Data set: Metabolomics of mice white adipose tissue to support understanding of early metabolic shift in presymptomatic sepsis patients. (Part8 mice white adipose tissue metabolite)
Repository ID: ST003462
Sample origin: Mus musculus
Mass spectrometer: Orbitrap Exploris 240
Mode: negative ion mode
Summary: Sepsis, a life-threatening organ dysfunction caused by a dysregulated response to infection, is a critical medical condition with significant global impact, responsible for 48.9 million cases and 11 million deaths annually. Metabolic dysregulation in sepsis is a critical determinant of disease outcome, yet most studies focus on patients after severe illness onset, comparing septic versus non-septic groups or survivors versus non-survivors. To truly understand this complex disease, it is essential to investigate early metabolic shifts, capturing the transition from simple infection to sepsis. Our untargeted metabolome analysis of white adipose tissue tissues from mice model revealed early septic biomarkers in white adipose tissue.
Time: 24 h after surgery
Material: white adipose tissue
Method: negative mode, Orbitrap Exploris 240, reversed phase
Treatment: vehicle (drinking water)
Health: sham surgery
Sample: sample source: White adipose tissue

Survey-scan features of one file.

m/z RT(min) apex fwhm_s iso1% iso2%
482.124 5.56 5.0e5 3 30 -
505.079 5.56 4.6e5 3 27 -
428.068 5.57 1.7e6 3 - -
308.994 5.57 1.1e6 3 - -
68.996 5.57 1.0e6 7 - -
474.074 5.57 7.0e5 3 - -
310.002 5.57 6.6e5 3 11 -
299.973 5.57 5.8e5 3 - -
164.072 5.57 5.4e5 3 - -
265.004 5.57 3.3e5 3 - -
289.945 5.57 3.0e5 3 - -
135.902 5.58 8.1e5 3 4 -
125.873 5.58 4.4e5 3 6 -
102.949 5.58 3.5e5 18 - -
247.112 5.59 3.4e5 3 - -
207.931 5.60 2.7e5 44 - -
357.089 5.63 1.2e6 3 12 -
160.842 5.64 5.4e5 60 - -
188.986 5.64 3.6e5 3 4 -
293.114 5.65 4.3e5 3 13 -
279.135 5.67 3.5e5 3 13 -
217.119 5.68 7.5e5 3 10 -
68.996 5.69 8.1e5 6 - -
217.866 5.72 6.4e5 33 3 17
205.840 5.72 3.2e5 27 - -
207.837 5.72 3.0e5 13 - -
229.874 5.73 2.9e5 57 - -
206.973 5.74 9.3e5 87 - -
244.130 5.74 3.9e5 3 - -
225.897 5.75 1.3e6 57 - -
215.868 5.75 9.8e5 32 - -
127.870 5.75 5.8e5 32 - -
227.894 5.75 4.3e5 57 - -
137.899 5.75 3.7e5 57 - -
178.978 5.76 7.9e5 60 - -
102.949 5.77 3.6e5 6 - -
218.103 5.80 2.5e6 3 9 -
306.992 5.80 7.8e5 3 - -
332.096 5.80 5.3e5 3 12 -
271.015 5.80 5.2e5 3 - -
258.146 5.80 5.0e5 3 12 -
235.109 5.80 3.6e5 3 12 -
342.968 5.80 2.8e5 3 - -
187.109 5.84 3.1e5 3 - -
221.093 5.85 3.6e5 3 - -
201.124 5.86 1.6e6 3 9 -
346.047 5.86 3.2e5 3 - -
231.135 5.89 6.3e5 3 11 -
229.156 5.96 4.4e5 3 11 -
172.991 5.96 4.3e5 3 - -
259.130 5.98 1.4e6 3 11 -
68.996 6.01 1.0e6 17 - -
227.104 6.02 3.4e5 3 10 -
245.114 6.02 3.3e5 3 9 -
162.839 6.03 5.9e5 60 - -
126.881 6.03 3.6e5 62 - -
170.871 6.03 3.2e5 86 - -
233.097 6.06 3.3e5 3 - -
251.104 6.07 5.4e5 3 12 -
293.151 6.07 3.2e5 3 - -
703.833 6.08 6.6e5 3 71 -
278.115 6.09 3.3e5 3 - -
229.156 6.11 7.8e5 5 10 -
261.128 6.13 4.0e5 3 - -
68.996 6.14 1.1e6 8 - -
293.151 6.17 2.9e5 3 - -
68.996 6.18 1.1e6 3 - -
235.109 6.19 6.9e5 3 14 -
190.054 6.19 4.5e5 3 - -
265.119 6.20 7.5e5 3 11 -
293.114 6.25 6.3e5 3 - -
311.943 6.30 3.8e5 3 13 -
372.214 6.30 3.5e5 3 - -
301.914 6.30 2.9e5 3 - -
229.156 6.32 4.5e6 3 11 -
374.078 6.32 1.3e6 3 16 -
68.996 6.32 1.2e6 12 - -
364.049 6.32 9.5e5 3 15 26
354.021 6.32 3.8e5 3 32 58
267.081 6.34 2.9e5 3 12 -
165.019 6.36 3.1e5 3 8 -
263.140 6.38 3.4e5 3 - -
391.116 6.42 4.6e6 3 15 4
277.123 6.42 3.0e6 3 11 4
313.100 6.42 1.6e6 3 12 38
340.118 6.42 1.1e6 3 12 -
366.011 6.42 6.0e5 3 16 34
376.040 6.42 3.8e5 3 19 -
336.106 6.42 2.9e5 3 - -
129.936 6.44 2.9e5 17 - -
293.151 6.45 1.3e6 3 17 -
862.457 6.45 5.9e5 3 91 -
102.949 6.47 3.5e5 21 - -
243.171 6.48 7.3e5 3 12 -
261.128 6.51 7.9e5 3 13 -
263.140 6.52 3.6e6 3 15 -
68.996 6.52 1.4e6 30 - -
408.063 6.52 8.7e5 3 17 -
398.034 6.52 4.6e5 3 17 32
230.997 6.53 7.0e5 3 8 -
295.112 6.53 3.6e5 3 - -
302.151 6.58 3.2e5 3 - -
327.135 6.59 4.6e5 3 18 -
243.171 6.60 2.8e6 3 13 -
388.094 6.60 8.8e5 3 17 -
378.065 6.60 4.9e5 3 16 26
300.193 6.60 3.8e5 3 15 -
100.934 6.61 4.1e5 14 - -
136.910 6.62 4.4e5 102 - -
126.881 6.63 2.9e5 31 - -
371.230 6.65 3.0e5 3 19 -
100.934 6.68 4.4e5 4 - -
243.171 6.69 2.6e6 3 13 -
388.094 6.69 7.3e5 3 14 -
378.065 6.69 4.3e5 3 - -
350.172 6.74 3.0e5 3 - -
277.156 6.77 1.7e6 3 16 -
422.078 6.77 4.4e5 3 21 -
412.050 6.77 2.7e5 3 - -
100.934 6.78 5.5e5 6 - -
513.255 6.80 4.6e5 3 24 -
102.949 6.80 3.7e5 53 - -
328.224 6.81 4.0e5 3 15 -
314.209 6.83 3.6e5 3 - -
277.156 6.84 2.2e6 4 15 -
186.114 6.84 6.2e5 3 9 -
422.078 6.84 5.5e5 4 20 -
412.050 6.84 3.6e5 3 18 30
311.140 6.92 4.4e5 3 19 -
100.934 6.94 7.9e5 9 - -
795.438 6.97 3.0e5 3 41 9
171.066 7.00 6.3e5 3 8 -
342.240 7.00 6.1e5 3 18 -
173.082 7.01 6.9e5 3 - -
100.934 7.02 8.4e5 5 - -
244.985 7.02 2.9e5 4 - -
68.996 7.03 1.3e6 11 - -
499.239 7.07 3.7e5 3 23 -
376.224 7.07 3.4e5 3 28 -
100.934 7.08 4.6e5 2 - -
100.934 7.11 9.3e5 12 - -
261.134 7.11 3.2e5 3 11 -
227.093 7.11 3.2e5 3 12 -
68.996 7.14 1.3e6 3 1 -
372.214 7.17 3.4e5 3 - -
239.093 7.19 3.2e5 3 13 -
68.996 7.20 1.3e6 4 - -
390.240 7.20 2.9e5 3 22 8
298.943 7.24 1.1e7 3 5 5
138.020 7.24 9.8e5 3 5 -
211.098 7.24 3.0e5 4 13 -
309.963 7.28 3.9e5 4 13 8
187.098 7.29 4.7e6 3 9 -
223.028 7.29 7.1e5 3 - -
171.103 7.32 9.1e5 3 11 -
100.934 7.35 1.0e6 8 - -
412.207 7.39 1.3e6 3 19 3
361.209 7.39 9.9e5 3 15 -
344.219 7.39 7.9e5 3 21 -
298.214 7.39 5.4e5 3 13 -
334.191 7.39 5.1e5 3 17 31
253.192 7.39 3.5e5 3 14 -
223.028 7.40 4.1e5 3 - -
100.934 7.44 1.3e6 5 - -
309.101 7.44 3.5e5 3 14 -
112.986 7.45 2.7e6 4 - -
201.113 7.50 4.6e5 3 - -
435.958 7.53 3.6e5 3 - -
250.976 7.59 3.4e5 3 - -
309.101 7.64 2.9e5 3 - -
215.129 7.69 3.0e5 3 - -
127.870 7.71 3.6e5 11 - -
242.176 7.72 1.9e6 3 15 -
297.047 7.73 4.3e5 3 - -
413.975 7.74 1.0e6 3 27 16
68.996 7.76 1.6e6 33 - -
100.934 7.77 1.8e6 15 - -
173.926 7.77 3.8e5 72 - -
135.902 7.78 1.6e6 17 - -
383.982 7.83 7.0e6 3 22 10
373.953 7.83 2.6e6 3 22 42
396.960 7.83 6.0e5 3 20 14
381.987 7.83 4.3e5 3 19 -
68.996 7.89 1.3e6 3 - -
326.903 7.89 4.3e5 86 - -
488.238 7.92 3.2e5 3 - -
258.916 7.94 4.0e5 96 - -
100.934 7.96 9.0e5 5 - -
293.176 7.97 5.7e5 3 22 -
100.934 8.01 1.4e6 7 - -
207.139 8.01 9.4e5 3 17 -
239.129 8.01 3.1e5 3 - -
331.249 8.03 2.8e5 3 21 -
68.996 8.06 1.2e6 11 - -
102.949 8.11 4.0e5 53 - -
390.044 8.11 3.6e5 3 - -
380.015 8.11 3.4e5 3 16 34
338.859 8.12 3.0e5 86 - -
135.902 8.18 2.1e6 21 - -
201.889 8.18 4.1e5 62 - -
394.889 8.20 4.9e5 84 - -
203.906 8.20 3.5e5 75 - -
326.830 8.23 3.7e5 76 - -
194.082 8.23 3.3e5 3 - -
68.996 8.24 1.1e6 6 - -
472.834 8.24 5.6e5 86 - -
320.886 8.25 3.0e5 69 - -
458.001 8.28 3.2e6 3 31 15
100.934 8.28 1.6e6 5 - -
447.972 8.28 1.3e6 3 26 42
144.923 8.28 5.7e5 72 - -
470.979 8.28 2.9e5 3 29 -
336.859 8.30 9.7e5 87 12 -
100.934 8.34 1.5e6 4 - -
100.934 8.39 8.3e5 3 - -
192.993 8.39 4.5e5 61 - -
343.260 8.41 2.9e5 3 19 -
180.900 8.42 5.1e5 191 - -
135.902 8.44 2.2e6 33 - -
235.926 8.44 2.2e6 72 5 -
145.931 8.44 2.2e6 72 - -
225.897 8.44 2.1e6 66 - -
100.934 8.44 1.5e6 4 - -
211.918 8.44 1.3e6 64 - -
217.866 8.44 8.6e5 62 - -
227.894 8.44 6.8e5 64 - -
234.924 8.44 4.6e5 62 - -
167.928 8.45 6.7e5 63 - -
239.067 8.47 3.3e5 3 11 -
180.973 8.51 4.8e5 71 - -
238.875 8.51 3.1e5 59 - -
265.148 8.52 4.0e6 3 12 4
224.896 8.56 4.7e5 57 - -
307.856 8.56 2.9e5 73 - -
297.153 8.57 2.2e6 8 18 5
125.873 8.57 1.4e6 61 - -
206.973 8.57 1.0e6 65 - -
100.934 8.58 9.2e5 5 - -
177.957 8.58 7.3e5 71 - -
213.915 8.58 4.2e5 64 - -
100.934 8.68 1.7e6 3 - -
215.868 8.68 1.3e6 61 - -
205.840 8.68 2.8e5 57 - -
221.947 8.75 1.5e6 71 - -
127.870 8.75 8.3e5 61 - -
137.899 8.75 7.3e5 64 - -
148.879 8.75 3.7e5 57 - -
248.904 8.75 2.8e5 64 - -
68.996 8.78 2.4e6 32 - -
693.211 8.79 3.3e5 5 - -
536.171 8.80 5.3e5 6 - -
91.514 8.80 5.3e5 3 - -
598.240 8.80 3.0e5 3 54 -
411.305 8.81 6.2e7 4 27 4
457.311 8.81 5.4e7 4 27 5
823.618 8.81 1.7e7 3 55 15
447.282 8.81 5.8e6 3 28 32
474.301 8.81 5.8e6 3 26 5
525.299 8.81 4.8e6 4 37 5
845.600 8.81 3.5e6 3 51 18
479.293 8.81 3.0e6 5 29 6
68.996 8.81 2.4e6 6 - -
202.079 8.81 2.2e6 4 18 -
511.230 8.81 1.9e6 4 32 5
723.482 8.81 1.6e6 3 44 15
470.288 8.81 1.5e6 3 22 -
557.235 8.81 1.4e6 5 33 31
876.530 8.81 1.3e6 4 57 20
859.595 8.81 1.1e6 3 62 41
923.543 8.81 8.9e5 3 64 36
552.234 8.81 8.5e5 4 36 21
912.507 8.81 7.8e5 3 79 48
540.234 8.81 7.5e5 4 28 -
625.224 8.81 6.3e5 5 36 36
130.944 8.81 6.0e5 5 - -
410.299 8.81 5.7e5 3 - -
541.264 8.81 4.9e5 4 21 93
456.305 8.81 4.6e5 4 - -
537.177 8.81 4.5e5 4 - -
496.284 8.81 4.3e5 3 - -
523.289 8.81 4.0e5 3 42 -
579.218 8.81 3.8e5 5 35 -
91.626 8.81 3.7e5 3 - -
110.976 8.81 3.5e5 3 - -
822.612 8.81 3.3e5 3 - -
538.166 8.81 3.1e5 6 - -
913.588 8.81 2.9e5 4 57 -
311.169 8.82 2.0e6 5 16 5
547.281 8.82 7.4e5 5 - -
657.161 8.82 5.2e5 5 - -
421.227 8.82 3.7e5 5 25 -
556.228 8.85 1.9e6 7 - -
100.934 8.85 1.8e6 11 - -
546.199 8.85 1.0e6 3 36 28
299.919 8.85 7.7e5 8 15 -
309.174 8.86 3.7e6 4 13 2
100.934 8.93 1.6e6 4 - -
532.020 8.95 1.8e6 3 39 20
521.991 8.95 7.1e5 3 37 54
311.169 8.97 4.2e6 7 19 5
379.156 8.98 2.9e5 6 22 -
68.996 9.05 1.4e6 6 - -
353.200 9.08 2.1e6 4 16 3
68.996 9.09 1.5e6 7 - -
436.132 9.09 8.8e5 4 22 32
446.161 9.09 7.5e5 5 23 -
472.109 9.09 5.2e5 5 22 71
393.249 9.09 3.9e5 5 21 -
100.934 9.10 1.9e6 7 - -
443.332 9.14 3.4e5 4 27 -
421.227 9.20 3.7e6 4 23 3
397.227 9.20 1.1e6 3 18 -
68.996 9.26 1.3e6 26 - -
408.101 9.26 4.7e5 3 26 33
100.934 9.27 2.1e6 14 - -
398.072 9.27 7.4e5 3 20 65
441.253 9.29 7.4e5 4 26 -
125.873 9.35 1.5e6 69 - -
485.279 9.36 4.7e5 4 19 -
100.934 9.43 1.7e6 5 - -
529.306 9.43 2.9e5 5 24 -
293.179 9.44 1.7e6 4 16 5
325.184 9.46 4.9e6 6 20 4
393.172 9.46 3.1e5 7 25 -
100.934 9.52 1.9e6 6 - -
100.934 9.58 1.0e6 5 - -
538.315 9.58 3.2e5 3 22 -
68.996 9.66 1.1e6 5 - -
68.996 9.73 1.1e6 5 - -
100.934 9.78 1.9e6 9 - -
68.996 9.92 1.1e6 11 - -
100.934 9.94 1.6e6 12 - -
337.206 9.97 8.5e5 4 22 -
606.039 9.99 4.3e5 5 51 34
339.200 10.04 2.1e6 6 20 5
68.996 10.05 1.3e6 6 - -
328.098 10.05 3.0e5 4 21 -
100.934 10.11 1.8e6 5 - -
100.934 10.23 1.0e6 4 - -
68.996 10.25 1.1e6 12 - -
381.232 10.26 5.1e5 5 19 -
100.934 10.27 1.9e6 3 - -
100.934 10.35 1.7e6 9 - -
425.258 10.47 3.3e5 5 19 -
100.934 10.49 8.3e5 6 - -
100.934 10.51 1.9e6 7 - -
100.934 10.68 2.0e6 4 - -
68.996 10.73 1.2e6 22 - -
100.934 10.78 2.0e6 15 - -
125.873 10.78 1.5e6 84 - -
102.949 10.80 4.1e5 193 - -
68.996 10.85 1.1e6 7 - -
68.996 11.00 1.1e6 7 - -
100.934 11.02 1.1e6 8 - -
68.996 11.13 1.2e6 18 - -
100.934 11.45 2.0e6 20 - -
68.996 11.56 1.1e6 9 - -
68.996 11.73 1.1e6 5 - -
68.996 11.83 1.1e6 10 - -
68.996 11.98 1.1e6 5 - -
125.873 12.01 1.6e6 39 - -
68.996 12.06 1.1e6 3 - -
100.934 12.18 2.1e6 26 - -
68.996 12.22 1.1e6 28 - -
135.902 12.29 2.7e6 222 - -
100.934 12.44 1.8e6 8 - -
68.996 12.57 1.0e6 7 - -
100.934 12.77 2.2e6 4 - -
145.931 12.78 3.1e6 320 - -
68.996 12.79 1.1e6 11 - -
68.996 12.96 1.1e6 6 - -
68.996 13.02 1.3e6 14 - -
454.135 13.02 4.4e5 7 23 60
464.164 13.02 3.8e5 7 30 34
100.934 13.11 1.9e6 24 - -
125.873 13.11 1.4e6 48 - -
68.996 13.23 1.0e6 5 - -
125.873 13.76 1.5e6 50 - -
100.934 13.77 2.0e6 31 - -
68.996 13.80 1.1e6 26 - -
68.996 14.01 1.1e6 11 - -
68.996 14.09 1.0e6 4 - -
100.934 14.10 2.0e6 16 - -
68.996 14.20 1.0e6 7 - -
68.996 14.25 1.1e6 3 - -
68.996 14.35 1.2e6 6 - -
68.996 14.39 1.3e6 5 - -
412.192 14.44 8.9e5 11 30 -
474.193 14.45 3.4e5 12 24 -
68.996 14.47 1.4e6 3 - -
135.902 14.79 2.8e6 137 - -
